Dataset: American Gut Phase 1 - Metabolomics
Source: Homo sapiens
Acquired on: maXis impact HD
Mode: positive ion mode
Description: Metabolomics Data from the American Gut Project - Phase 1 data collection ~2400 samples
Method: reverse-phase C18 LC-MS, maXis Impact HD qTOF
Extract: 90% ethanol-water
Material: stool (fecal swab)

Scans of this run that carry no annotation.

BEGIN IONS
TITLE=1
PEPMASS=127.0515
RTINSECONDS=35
81.044 86
82.027 80
84.958 89
127.050 999
END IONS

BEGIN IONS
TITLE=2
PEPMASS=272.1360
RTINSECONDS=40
85.040 48
88.050 56
98.988 47
100.049 41
110.036 44
112.055 41
129.100 39
145.078 51
166.097 154
170.103 39
171.062 39
186.123 70
201.988 48
207.005 47
212.104 999
213.026 45
213.108 94
226.128 86
229.136 154
230.093 41
254.020 70
272.133 529
END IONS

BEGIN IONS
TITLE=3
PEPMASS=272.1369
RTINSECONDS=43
110.030 67
124.048 67
136.038 72
166.099 206
183.985 62
186.121 51
186.900 44
187.060 41
196.061 46
198.082 64
211.824 77
212.004 90
212.103 811
213.113 183
214.115 51
229.133 82
230.116 51
231.959 57
242.885 72
255.110 64
256.040 67
272.134 999
END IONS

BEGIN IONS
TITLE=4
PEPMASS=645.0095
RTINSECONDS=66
270.115 729
293.124 540
305.785 513
370.298 594
438.055 648
456.072 432
460.883 837
472.968 675
473.945 486
498.080 648
560.722 729
562.811 594
601.889 648
609.076 702
610.958 999
END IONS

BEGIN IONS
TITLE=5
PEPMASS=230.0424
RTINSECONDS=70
121.105 314
123.110 285
126.096 285
147.990 171
175.004 257
188.885 361
207.045 266
207.940 295
210.901 219
211.075 162
213.066 152
219.961 257
230.040 999
END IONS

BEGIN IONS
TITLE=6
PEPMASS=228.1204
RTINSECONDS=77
78.064 72
87.045 78
117.073 63
133.024 101
145.929 113
151.111 54
164.103 167
166.077 63
175.042 66
181.951 69
192.097 83
192.186 60
192.915 72
195.072 89
204.969 95
209.097 86
210.107 69
211.104 89
228.122 999
END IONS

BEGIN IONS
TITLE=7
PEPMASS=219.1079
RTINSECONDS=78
87.045 60
90.060 92
98.022 71
118.921 92
124.077 121
128.003 92
142.086 84
156.104 71
170.065 76
177.020 55
184.098 76
189.004 42
194.942 79
199.950 81
202.107 233
204.915 68
216.911 71
217.103 999
219.112 815
END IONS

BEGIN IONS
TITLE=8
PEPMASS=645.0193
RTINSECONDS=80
134.999 170
249.037 170
356.071 207
412.951 155
470.353 244
513.167 148
516.901 141
529.033 185
547.139 148
555.031 141
583.720 178
603.706 244
611.074 118
645.011 999
END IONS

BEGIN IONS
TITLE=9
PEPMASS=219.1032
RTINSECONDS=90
97.992 68
121.103 35
128.071 43
134.978 45
136.075 39
173.134 83
183.040 50
191.935 50
193.975 58
194.946 37
195.913 35
216.781 39
217.104 999
217.210 37
219.106 394
END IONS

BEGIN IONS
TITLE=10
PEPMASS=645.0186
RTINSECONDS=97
260.948 279
339.072 256
361.340 349
383.046 290
386.023 209
449.959 244
492.796 197
492.921 186
513.799 186
527.377 302
596.776 302
645.024 999
END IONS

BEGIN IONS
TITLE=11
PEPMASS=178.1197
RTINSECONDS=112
91.052 64
119.026 35
119.049 145
132.007 55
150.012 47
153.981 60
175.069 42
178.121 999
END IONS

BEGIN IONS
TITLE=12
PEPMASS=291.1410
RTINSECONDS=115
131.050 81
140.092 49
143.118 62
158.118 65
162.997 81
186.092 73
212.209 99
218.868 55
224.221 62
229.119 42
232.006 60
233.149 104
251.008 65
262.891 60
273.099 81
273.151 65
274.073 112
291.139 999
END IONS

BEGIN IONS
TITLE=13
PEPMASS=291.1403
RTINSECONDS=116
86.094 42
89.060 53
203.006 26
221.016 29
234.949 45
237.922 44
250.948 29
257.192 45
273.892 50
275.089 38
276.149 24
276.944 42
291.141 999
END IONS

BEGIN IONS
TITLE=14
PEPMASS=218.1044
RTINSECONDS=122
84.961 311
101.019 440
102.947 238
118.084 422
154.087 705
172.095 715
172.133 385
178.049 247
178.922 348
179.114 403
195.962 257
200.090 999
218.102 568
END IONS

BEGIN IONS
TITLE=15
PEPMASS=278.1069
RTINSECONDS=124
84.079 57
120.085 94
123.026 72
139.049 74
145.005 40
169.010 55
179.034 43
185.085 51
189.040 60
190.089 62
193.926 55
195.054 70
202.110 43
207.054 66
207.987 77
212.856 57
217.100 70
218.105 227
225.155 47
233.049 49
256.865 49
276.113 999
END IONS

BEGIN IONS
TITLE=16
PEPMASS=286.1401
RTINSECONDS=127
87.049 140
89.061 82
102.055 111
103.037 125
119.073 128
154.063 82
155.046 67
173.101 73
174.974 82
175.116 128
177.106 82
213.125 82
215.042 102
222.121 341
223.108 93
229.122 67
231.081 146
239.159 82
262.169 73
267.089 125
268.126 143
286.141 999
END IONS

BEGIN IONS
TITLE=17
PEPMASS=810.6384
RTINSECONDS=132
126.055 158
128.070 330
138.056 100
170.080 213
186.084 148
188.093 999
204.088 100
218.064 251
221.109 158
236.079 124
287.108 106
294.991 106
373.858 103
383.116 110
421.133 165
492.572 110
493.770 110
573.271 120
608.233 333
609.240 120
676.513 148
717.936 110
END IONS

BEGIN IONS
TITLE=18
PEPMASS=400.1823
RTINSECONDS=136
98.063 110
130.051 103
164.053 180
166.085 93
175.098 87
187.108 190
232.069 77
238.087 73
238.131 999
239.123 133
239.964 70
269.097 83
280.062 73
307.110 93
311.205 83
313.116 103
339.218 77
355.750 93
366.177 153
367.164 87
384.181 110
400.179 450
END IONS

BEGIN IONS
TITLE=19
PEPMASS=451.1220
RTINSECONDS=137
81.070 46
141.001 54
179.106 35
187.146 40
218.972 42
221.136 40
247.136 61
260.031 45
278.976 40
281.161 43
290.060 40
296.036 51
331.174 117
384.062 40
408.839 40
417.204 43
426.111 61
431.050 40
437.129 70
441.698 37
448.230 62
451.120 999
END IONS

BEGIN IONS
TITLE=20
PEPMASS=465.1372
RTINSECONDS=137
124.996 46
170.107 74
194.055 49
202.103 65
206.046 59
226.968 53
243.111 59
249.086 44
254.983 51
275.000 55
278.108 72
285.082 61
296.121 72
301.109 63
316.122 53
379.104 74
385.142 57
405.053 59
415.060 91
459.118 55
463.134 51
465.142 999
END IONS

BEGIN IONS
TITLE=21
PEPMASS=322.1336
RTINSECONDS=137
130.100 72
140.983 52
145.015 60
163.100 89
164.933 54
166.092 91
223.073 54
253.038 50
255.062 52
261.135 78
262.148 72
271.139 50
277.088 58
280.016 56
289.860 64
303.139 132
312.153 72
319.134 111
319.189 50
320.139 999
320.305 68
322.135 365
END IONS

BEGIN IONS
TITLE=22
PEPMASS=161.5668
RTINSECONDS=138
95.023 32
100.990 80
104.031 82
113.036 48
117.044 59
124.994 36
126.045 435
131.048 54
135.048 89
139.052 999
145.017 255
147.049 45
148.056 205
155.967 33
END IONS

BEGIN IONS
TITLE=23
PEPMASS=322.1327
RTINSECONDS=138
262.134 100
319.137 50
320.138 999
322.135 108
END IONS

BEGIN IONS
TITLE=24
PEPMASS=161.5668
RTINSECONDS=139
100.992 156
117.040 175
126.023 88
126.045 999
133.016 74
139.052 819
141.048 71
145.017 301
148.055 287
END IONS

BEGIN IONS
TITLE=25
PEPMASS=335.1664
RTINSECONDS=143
136.076 25
163.124 20
188.071 54
205.103 30
214.104 29
216.127 30
217.102 28
227.199 22
230.010 28
247.124 32
248.989 24
252.110 23
291.101 22
303.098 35
303.142 206
315.139 47
316.132 53
317.131 28
318.133 21
333.116 255
333.177 21
335.169 999
END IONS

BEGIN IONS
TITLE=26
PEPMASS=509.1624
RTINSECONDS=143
117.072 45
151.030 38
187.878 38
198.081 45
207.026 42
249.125 40
251.096 38
259.114 73
296.958 37
307.115 40
375.205 37
401.711 37
418.448 38
427.147 47
439.145 55
440.529 52
484.147 48
506.186 41
506.273 65
507.161 45
507.203 48
509.164 999
END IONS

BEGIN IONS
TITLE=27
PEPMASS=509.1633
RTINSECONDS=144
84.055 40
111.074 34
163.097 36
168.033 47
206.112 31
209.132 36
233.088 42
239.081 70
281.123 31
283.108 41
312.236 41
343.158 47
345.030 35
365.134 41
371.170 31
374.149 31
395.057 59
425.124 31
429.164 41
474.221 39
495.222 57
509.163 999
END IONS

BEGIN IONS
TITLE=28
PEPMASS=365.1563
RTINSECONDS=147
233.073 20
305.153 65
363.115 25
363.164 591
365.157 999
END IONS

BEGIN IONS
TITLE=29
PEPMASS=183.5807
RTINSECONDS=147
100.990 154
113.035 51
113.970 95
117.040 72
126.046 216
132.043 70
137.098 47
139.051 358
141.958 169
143.000 49
145.019 377
145.054 62
148.055 202
159.970 78
161.065 999
162.064 54
162.938 70
163.025 119
END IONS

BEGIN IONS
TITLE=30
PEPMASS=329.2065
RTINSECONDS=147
89.060 879
90.063 49
133.086 959
134.089 96
177.112 413
178.115 63
221.138 87
239.148 73
283.175 77
327.201 999
329.207 55
END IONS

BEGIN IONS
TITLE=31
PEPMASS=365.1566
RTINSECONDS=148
305.156 108
363.162 999
365.159 196
END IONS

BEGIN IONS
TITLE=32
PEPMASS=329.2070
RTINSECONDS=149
89.060 844
90.063 51
133.086 999
134.089 75
177.112 395
178.116 51
221.138 70
239.149 71
283.173 73
327.201 978
329.206 35
END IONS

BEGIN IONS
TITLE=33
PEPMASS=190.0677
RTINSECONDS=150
78.001 23
100.999 23
113.034 30
123.969 30
126.041 31
136.955 17
138.038 24
139.052 144
161.035 26
161.066 307
161.972 24
163.026 36
166.983 23
167.944 18
168.054 50
181.037 32
190.067 999
END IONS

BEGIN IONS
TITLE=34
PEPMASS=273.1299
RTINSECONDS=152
116.103 28
120.082 35
128.071 23
158.078 32
159.008 31
166.070 28
234.950 33
273.130 999
END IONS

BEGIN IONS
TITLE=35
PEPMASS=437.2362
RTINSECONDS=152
103.060 96
143.014 121
184.103 90
209.103 100
219.091 86
242.133 86
254.070 96
257.169 90
261.132 90
284.829 93
290.136 100
297.110 107
320.121 86
325.129 86
339.095 96
366.103 103
375.054 107
390.023 110
395.015 148
399.172 121
434.205 110
437.237 999
END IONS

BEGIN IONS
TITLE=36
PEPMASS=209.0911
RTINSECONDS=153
120.082 999
131.045 53
132.053 43
133.057 46
149.055 46
163.088 123
166.087 490
166.953 43
167.087 79
186.963 33
209.091 115
END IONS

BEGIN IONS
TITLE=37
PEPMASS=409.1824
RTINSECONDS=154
114.058 9
130.092 7
134.068 8
145.069 7
161.049 11
176.108 8
184.082 7
189.084 11
200.052 7
201.086 9
206.189 14
233.068 7
242.116 8
270.116 8
275.106 7
357.120 11
362.147 10
407.016 7
407.049 13
407.110 10
407.189 160
409.183 999
END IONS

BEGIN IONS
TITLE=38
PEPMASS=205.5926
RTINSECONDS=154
91.024 34
100.991 92
114.049 43
117.039 74
124.990 47
126.044 141
135.050 44
139.053 314
143.005 66
145.017 329
146.998 35
148.055 56
152.056 67
160.060 77
161.065 739
163.027 94
174.077 41
181.040 100
183.078 999
184.074 38
189.045 139
196.087 40
END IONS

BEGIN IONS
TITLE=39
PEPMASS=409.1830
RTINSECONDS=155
213.084 19
349.186 40
407.189 533
409.184 999
END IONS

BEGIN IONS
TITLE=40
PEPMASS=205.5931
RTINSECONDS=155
126.045 66
139.052 127
139.998 45
140.056 55
145.017 147
148.058 76
161.013 35
161.065 865
161.100 39
162.852 40
163.026 292
163.059 39
180.928 31
181.041 45
182.193 33
182.824 43
183.078 999
189.043 286
196.928 37
END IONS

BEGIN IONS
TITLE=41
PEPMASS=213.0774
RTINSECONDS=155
89.062 94
116.970 71
122.103 78
138.033 256
147.037 216
152.062 64
159.046 92
160.046 279
161.065 85
167.059 124
174.985 67
179.003 184
181.062 134
190.063 76
191.056 83
195.084 74
197.115 87
204.006 117
204.074 74
205.014 301
206.011 74
213.076 999
END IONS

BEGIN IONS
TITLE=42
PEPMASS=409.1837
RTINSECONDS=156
349.183 118
407.189 999
409.185 254
END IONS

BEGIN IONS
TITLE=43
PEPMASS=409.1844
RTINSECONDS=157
349.184 112
407.189 999
409.189 86
END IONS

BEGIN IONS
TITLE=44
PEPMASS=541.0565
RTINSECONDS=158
156.012 402
271.031 999
272.032 136
273.027 69
459.279 73
538.252 55
END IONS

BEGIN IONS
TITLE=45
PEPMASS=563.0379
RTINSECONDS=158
156.014 56
261.116 31
293.013 999
294.018 82
295.008 94
312.030 32
481.262 518
482.264 144
END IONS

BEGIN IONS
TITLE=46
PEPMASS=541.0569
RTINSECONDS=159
92.049 38
108.044 36
156.012 554
157.014 45
271.031 999
272.033 125
273.029 47
451.213 38
459.283 40
538.249 54
END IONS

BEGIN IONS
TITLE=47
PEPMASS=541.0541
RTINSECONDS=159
89.059 40
92.051 58
133.086 52
156.012 426
271.031 999
272.039 129
273.027 101
274.028 35
275.122 34
451.213 49
463.232 33
538.249 97
539.259 55
END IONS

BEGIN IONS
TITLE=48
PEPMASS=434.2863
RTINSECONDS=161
89.060 309
133.086 350
177.112 202
221.138 69
265.164 31
371.228 33
415.254 999
416.258 257
417.258 54
432.280 358
END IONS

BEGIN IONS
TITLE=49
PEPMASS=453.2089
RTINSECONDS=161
149.060 6
163.025 7
171.107 6
209.065 5
209.122 5
224.930 7
232.990 6
239.028 5
267.083 7
327.077 7
358.053 6
408.273 6
444.530 6
451.214 102
453.209 999
END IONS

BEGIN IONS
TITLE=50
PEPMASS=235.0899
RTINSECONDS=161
88.038 60
89.061 211
121.104 54
125.024 66
133.105 58
138.035 179
139.022 64
143.955 80
146.034 80
147.037 581
158.975 62
160.046 197
160.990 197
181.003 60
182.063 151
191.065 68
192.014 66
203.075 131
204.074 153
205.017 177
213.074 131
235.093 999
END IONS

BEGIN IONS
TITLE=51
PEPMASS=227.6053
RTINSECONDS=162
89.062 74
124.994 69
126.042 50
139.052 279
145.017 502
146.890 69
148.054 47
161.064 665
163.026 284
174.074 103
182.075 69
183.079 733
183.112 54
184.081 50
189.042 460
196.088 79
205.039 48
205.092 999
206.091 117
207.054 676
220.043 89
225.069 85
END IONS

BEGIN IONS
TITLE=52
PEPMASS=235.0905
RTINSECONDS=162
103.044 58
116.962 99
117.038 59
126.028 58
138.033 98
146.046 64
147.036 271
148.043 61
159.054 79
160.046 303
160.989 79
161.057 59
176.009 61
179.000 75
181.046 111
182.065 59
183.074 82
199.096 63
205.018 212
205.095 56
213.079 188
235.091 999
END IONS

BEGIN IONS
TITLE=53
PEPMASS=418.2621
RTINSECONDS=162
89.060 898
90.063 193
133.086 999
134.089 408
135.090 58
177.112 436
178.115 264
179.117 31
221.137 110
222.143 96
265.164 36
266.170 51
328.204 46
372.232 97
415.254 152
416.258 957
418.259 37
END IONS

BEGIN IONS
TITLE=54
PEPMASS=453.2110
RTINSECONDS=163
393.210 126
451.215 999
453.214 134
END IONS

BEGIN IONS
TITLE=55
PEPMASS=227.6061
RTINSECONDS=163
100.992 69
119.003 86
126.042 59
139.052 109
145.018 269
148.061 71
156.029 59
160.052 65
160.068 59
161.065 600
163.028 115
163.937 64
183.079 448
184.074 57
187.026 190
189.042 400
191.104 67
205.092 999
206.093 109
207.055 396
207.087 59
225.068 59
END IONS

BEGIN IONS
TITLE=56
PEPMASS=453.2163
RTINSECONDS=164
393.209 109
451.215 999
453.215 80
END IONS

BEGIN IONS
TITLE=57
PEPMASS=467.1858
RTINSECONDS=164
349.184 40
407.188 178
408.188 31
465.194 999
467.185 409
END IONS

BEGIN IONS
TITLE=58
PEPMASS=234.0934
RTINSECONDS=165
111.970 68
132.904 59
133.907 77
145.018 90
147.040 57
152.059 68
159.052 81
161.067 281
174.076 72
177.035 59
183.075 68
191.068 68
198.127 86
201.123 68
202.999 61
203.068 68
204.017 88
205.087 235
207.052 105
209.141 90
212.086 130
234.094 999
END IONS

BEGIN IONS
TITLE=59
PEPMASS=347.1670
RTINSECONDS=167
86.099 60
112.111 81
124.990 97
127.019 63
132.111 102
138.069 55
148.085 65
153.097 70
178.077 107
213.004 78
219.113 65
220.100 52
254.130 78
261.007 70
293.144 55
293.201 63
309.138 55
315.137 57
323.789 76
345.139 104
345.172 97
347.162 999
END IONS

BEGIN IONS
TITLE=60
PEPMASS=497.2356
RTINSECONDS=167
161.096 7
234.109 5
277.098 10
281.077 7
321.116 5
369.238 5
417.161 6
420.127 5
437.239 7
438.240 5
494.256 5
495.088 5
495.242 165
495.307 7
497.236 999
END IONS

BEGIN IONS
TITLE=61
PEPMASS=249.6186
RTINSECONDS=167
89.060 49
139.051 199
143.000 47
145.017 124
152.058 52
161.066 225
163.027 222
174.073 49
181.042 45
183.078 454
189.045 504
196.086 112
205.090 510
207.053 413
218.099 45
219.081 51
227.063 44
227.105 999
228.111 77
233.071 534
END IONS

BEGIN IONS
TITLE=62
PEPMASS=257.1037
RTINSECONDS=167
89.062 136
116.963 136
138.031 143
139.038 128
147.037 386
160.043 457
177.110 74
179.000 96
182.059 382
187.006 93
187.041 69
202.015 69
204.000 91
204.073 197
205.014 246
205.081 69
207.108 72
233.045 74
235.093 111
248.048 86
249.043 231
257.102 999
END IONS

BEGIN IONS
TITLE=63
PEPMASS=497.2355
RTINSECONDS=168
437.236 129
495.241 999
497.236 354
END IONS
